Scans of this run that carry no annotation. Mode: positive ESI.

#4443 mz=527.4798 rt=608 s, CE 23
527.4794 100
202.0895 6
228.9714 4
228.9600 4
416.8435 4
96.9757 4
148.1624 4
328.2053 3
331.9683 3

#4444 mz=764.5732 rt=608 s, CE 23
102.1277 100
663.4517 23
607.3917 18
184.0737 5
746.7218 5
85.1014 4

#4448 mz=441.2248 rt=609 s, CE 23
441.2243 100
289.7019 1
156.8915 1
235.8333 1

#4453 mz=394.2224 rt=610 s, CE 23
228.9679 100
363.6140 64
135.2355 59
156.7312 59
71.3834 58
86.3483 54

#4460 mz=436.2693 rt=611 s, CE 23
228.9613 100
228.9731 66
249.8342 57
384.3549 56
145.0933 54

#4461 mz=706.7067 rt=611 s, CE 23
292.2995 100
184.0736 92
228.9639 80
688.6996 64
103.1233 49
175.8209 38
196.1857 36
307.7665 35
150.8197 35

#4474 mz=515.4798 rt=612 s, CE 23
515.4797 100
356.8623 5
407.9483 5
190.8910 4
475.1873 4
92.8872 4
114.0830 4

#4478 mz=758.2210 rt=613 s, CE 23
299.0615 100
429.0890 69
503.1069 63
355.0704 47
281.0506 44
415.0367 42
359.0288 31
184.0731 30
341.0184 16
221.0848 16
149.0451 15
239.0955 15
225.0434 13
295.1034 11
202.0892 9
758.2225 8
228.9630 8
513.6753 5
187.8421 4
307.2318 4
153.1298 4

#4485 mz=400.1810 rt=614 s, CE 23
400.1809 100
228.9675 2
99.8542 2
381.3523 2
321.2329 1
53.9897 1

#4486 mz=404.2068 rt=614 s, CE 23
288.8409 100
234.2921 100
170.8756 100
309.1290 90
169.9124 88

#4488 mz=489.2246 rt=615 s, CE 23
489.2253 100
433.2528 3
377.1891 2
202.0892 1
214.0672 1
51.9863 1
445.3278 1
269.9588 1
70.8925 1
275.9211 1

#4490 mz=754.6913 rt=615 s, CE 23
102.1274 100
184.0736 34
595.3143 18
283.3093 18
228.9729 17
256.2047 17
677.2042 16
298.0259 16
241.0588 16

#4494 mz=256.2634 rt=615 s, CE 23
256.2632 100

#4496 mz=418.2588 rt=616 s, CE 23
228.9668 100
59.8933 61
108.1073 57
180.9876 49
148.0430 49
58.0281 47
223.0173 47

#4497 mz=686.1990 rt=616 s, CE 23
431.0861 100
429.0872 45
430.0878 39
357.0677 38
355.0699 29
356.0710 25
239.0951 21
361.0275 20
686.2016 19
667.6375 19
359.0287 18
643.5852 17
228.9683 15
565.5200 12
299.0608 8
160.8096 7
90.0635 7
167.0557 7
75.1069 7
149.0451 7
222.2810 6

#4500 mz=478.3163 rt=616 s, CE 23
202.0777 100
288.0985 19
53.8970 18
220.2407 18
203.0840 18
176.1281 18

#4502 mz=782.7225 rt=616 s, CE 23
102.1278 100
764.7476 70
202.0776 69
184.0732 56
723.4907 30
746.7421 18
228.9627 18
146.9825 13
673.1925 12
220.7766 11
146.1379 10

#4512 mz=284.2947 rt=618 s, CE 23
284.2947 100
202.0774 1

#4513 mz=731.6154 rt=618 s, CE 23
731.6156 100
202.0781 1
184.0738 1

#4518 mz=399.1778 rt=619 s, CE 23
399.1776 100
134.1176 1
116.1070 1
380.3527 1
202.0659 1
381.3566 1
57.0699 1

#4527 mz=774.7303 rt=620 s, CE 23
774.7293 100
184.0732 33

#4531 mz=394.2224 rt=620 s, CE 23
228.9661 100
216.9622 85
256.8890 78
82.9706 69
80.9389 66
113.9690 65
121.9507 63
343.8307 59
377.7903 59
379.7647 58
54.9080 54

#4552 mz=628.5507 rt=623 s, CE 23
318.0078 100
446.6693 97
89.8770 95
144.0896 95
407.3106 95
329.8962 93

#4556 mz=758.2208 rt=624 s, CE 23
299.0616 100
429.0884 69
503.1069 57
355.0700 51
415.0363 46
359.0280 35
281.0507 32
184.0730 30
221.0843 22
341.0178 20
239.0952 17
149.0450 9
369.1204 8
758.2164 7
202.0894 7
228.9680 6
167.0557 6
403.3669 5
223.0636 5
525.9429 5
517.3004 5
518.7098 4

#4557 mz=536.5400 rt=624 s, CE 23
228.9717 100
228.9600 99
299.3051 93
299.0602 85
60.8917 66
223.1629 64
134.1543 62
60.9513 62
400.9811 59

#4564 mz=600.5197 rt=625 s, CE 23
202.0895 100
425.1314 61
458.9133 53
276.0446 52
90.0202 48
419.0017 48
132.8551 46
108.1440 42

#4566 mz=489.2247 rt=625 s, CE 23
489.2252 100
433.2501 2
377.1885 2
202.0895 1
400.9852 1
205.7977 1
201.8920 1
193.9740 1

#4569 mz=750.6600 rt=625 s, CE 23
184.0736 100
508.4444 86
88.1123 78
480.4132 71
494.4291 64
507.4399 42
479.4088 33
228.9610 28
493.4264 25
506.4268 25
228.9737 21
220.1176 21
534.4568 18
105.0651 18
122.9546 18
343.4214 17

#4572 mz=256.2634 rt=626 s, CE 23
256.2632 100

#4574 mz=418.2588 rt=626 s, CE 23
228.9689 100
328.1233 53
201.1408 49
179.2191 47
82.9205 47
363.2088 46
166.9572 46
128.1041 45
53.0588 41
124.0107 40

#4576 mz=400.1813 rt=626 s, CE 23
400.1811 100
64.9457 1
50.9599 1
343.8960 1
81.0991 1
98.0783 1
84.0975 1

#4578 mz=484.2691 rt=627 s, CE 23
484.2748 100
399.1774 14
107.9671 8
228.9689 8
467.3603 6
133.0862 6
119.1055 5
141.0594 5
392.8994 5
404.7673 5
202.8783 5

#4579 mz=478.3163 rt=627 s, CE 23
228.9632 100
219.6887 35
142.3392 33
293.4205 32
67.5407 29
104.3958 29
60.3987 29
316.7010 28
104.4003 27
145.4951 24

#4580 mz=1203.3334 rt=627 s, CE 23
355.0700 100
299.0618 80
429.0893 68
221.0844 51
356.0707 44
281.0512 43
239.0955 41
430.0898 36
431.0881 32
359.0292 30
225.0432 29
357.0688 25
149.0450 22
295.1037 22
416.0379 21
228.9717 20
503.1059 17
341.0192 17
300.0620 17
415.0380 16
360.0299 14
504.1087 12
361.0255 12
222.0852 10
417.0350 10
301.0591 9
527.2556 8
400.9871 8

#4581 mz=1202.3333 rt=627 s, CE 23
355.0699 100
429.0883 59
299.0617 53
221.0840 46
359.0285 32
239.0946 31
281.0507 30
503.1062 29
415.0367 25
225.0427 25
295.1036 20
149.0451 14
341.0181 13
167.0555 10
228.9600 10
202.0893 9
369.1220 6
266.8336 6
843.8640 5
233.1199 5
493.3595 5
1188.0267 5
140.0329 5
247.0179 5

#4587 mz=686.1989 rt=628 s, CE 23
431.0865 100
429.0882 61
430.0903 45
355.0698 35
357.0675 32
356.0700 25
686.2017 22
361.0263 21
359.0295 21
643.5865 12
221.0848 12
565.5193 12
587.5068 12
228.9695 10
343.0147 10
369.1073 9
584.1968 8
540.4064 8
367.8572 8
588.5033 8
624.1943 7
149.0442 7
75.9901 6

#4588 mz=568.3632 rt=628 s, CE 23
483.2710 100
299.7381 42
274.0472 42
440.9058 39
198.9674 38
143.1165 37
61.0727 36
274.1929 35
73.9021 32

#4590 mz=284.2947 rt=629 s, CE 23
284.2945 100

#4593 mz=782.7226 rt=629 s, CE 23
102.1277 100
184.0733 84
723.4952 28
599.5022 27
228.9714 17
85.0297 16
158.0225 15
724.2778 15
619.6247 15
212.8843 14
509.4584 14
88.8711 13
378.7810 13

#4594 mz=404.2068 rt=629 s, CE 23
282.2629 100
68.0097 94
95.9316 92
53.9379 86

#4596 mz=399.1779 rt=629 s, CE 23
399.1776 100
116.1070 1
228.9667 1
380.3527 1
134.1175 1
381.3563 1

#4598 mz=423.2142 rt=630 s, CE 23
423.2139 100
228.9685 1
141.9431 1
231.0839 1
236.7282 1
300.8139 1
89.0595 1
178.9841 1
83.8922 1

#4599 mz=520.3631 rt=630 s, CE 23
228.9681 100
79.1080 44
182.8066 41

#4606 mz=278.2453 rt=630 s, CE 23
278.2454 100
69.9177 18
228.9598 15
53.9129 15
86.9775 13
155.0200 13

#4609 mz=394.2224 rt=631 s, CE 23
202.0897 100
228.9687 92
278.0585 64
64.0531 57
356.1533 57
305.7914 56
102.8588 55
73.9352 55
59.0713 54
72.8990 54

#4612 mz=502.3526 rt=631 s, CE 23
202.0779 100
299.0625 42
415.0361 41
281.0511 22
196.0929 20
216.9863 18
248.9139 18
401.9946 18

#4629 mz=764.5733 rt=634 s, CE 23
102.1278 100
493.4251 60
521.4565 39
519.4406 24
663.4532 24
465.3940 24
507.4410 22
607.3928 15
202.0778 13
547.4714 11
505.4258 8
533.4566 8
549.4869 8
603.5345 7
491.4100 6
184.0733 6
467.4090 6
228.9644 5
85.1015 4

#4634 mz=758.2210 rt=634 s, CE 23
299.0616 100
429.0890 84
355.0699 59
281.0507 56
503.1062 50
415.0366 48
359.0285 38
184.0731 35
239.0951 22
221.0846 19
341.0187 15
149.0453 14
225.0426 12
167.0553 11
228.9695 9
230.7485 6
135.1174 6
758.2261 5
124.1587 5
209.0845 5
501.3372 5
185.9961 5
422.3278 5
89.0171 4
105.1239 4

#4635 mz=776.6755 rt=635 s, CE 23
505.4244 100
533.4563 95
519.4407 81
184.0733 49
591.5345 20
776.6798 17
479.4100 15
228.9668 15
223.2062 13
311.2579 12
297.2425 11
237.2222 9
592.5474 9
185.0766 8
283.2281 8
646.3359 8
209.1907 8
153.0965 8
191.1808 8
269.7873 7
671.6905 7

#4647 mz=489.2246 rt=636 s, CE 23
489.2253 100
433.2509 3
377.1877 3
228.9694 1
418.9956 1
59.9262 1

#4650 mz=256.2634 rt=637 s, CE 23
256.2632 100

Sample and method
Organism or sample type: Homo sapiens
Instrument: Thermo Orbitrap Exploris 240
Time: 24 hours post infection
Treatment: HCMV infection (TB40/E-GFP)
Material: cultured fibroblast cells
Strain: HFF-hTERT fibroblasts
Dataset: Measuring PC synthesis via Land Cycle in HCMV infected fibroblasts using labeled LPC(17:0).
